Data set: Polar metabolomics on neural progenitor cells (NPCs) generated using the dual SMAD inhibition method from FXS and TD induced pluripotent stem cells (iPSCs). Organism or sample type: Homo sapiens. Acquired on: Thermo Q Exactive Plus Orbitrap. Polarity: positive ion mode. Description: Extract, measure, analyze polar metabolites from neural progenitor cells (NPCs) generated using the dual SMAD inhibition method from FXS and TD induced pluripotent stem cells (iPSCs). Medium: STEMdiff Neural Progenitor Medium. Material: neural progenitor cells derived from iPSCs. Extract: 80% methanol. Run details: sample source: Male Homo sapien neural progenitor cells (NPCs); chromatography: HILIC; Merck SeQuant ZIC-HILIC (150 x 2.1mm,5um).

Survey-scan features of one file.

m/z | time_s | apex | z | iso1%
74.097 | 764 | 6.9e6 | - | -
131.118 | 767 | 1.4e6 | - | -
72.081 | 772 | 1.8e6 | - | -
74.097 | 775 | 7.2e6 | - | -
128.954 | 777 | 1.1e6 | - | -
132.077 | 777 | 9.7e5 | - | -
239.106 | 777 | 6.7e5 | - | -
74.097 | 780 | 6.7e6 | - | -
72.081 | 787 | 1.8e6 | - | -
197.101 | 788 | 1.3e6 | 1 | 7
175.119 | 790 | 7.0e7 | 1 | 7
74.097 | 790 | 7.0e6 | - | -
219.109 | 790 | 6.2e5 | 1 | 8
176.116 | 791 | 1.0e6 | 1 | 6
74.097 | 813 | 7.2e6 | - | -
74.097 | 817 | 7.5e6 | - | -
74.097 | 823 | 7.0e6 | - | -
74.097 | 850 | 7.7e6 | - | -
88.076 | 851 | 3.5e6 | - | -
74.097 | 860 | 7.4e6 | - | -
171.149 | 860 | 6.0e6 | - | -
123.055 | 882 | 4.6e6 | - | -
74.097 | 931 | 7.3e6 | - | -
88.076 | 931 | 3.6e6 | - | -
88.076 | 945 | 3.5e6 | - | -
171.149 | 951 | 6.1e6 | - | -
74.097 | 958 | 8.0e6 | - | -
88.076 | 960 | 3.5e6 | - | -
74.097 | 964 | 7.8e6 | - | -
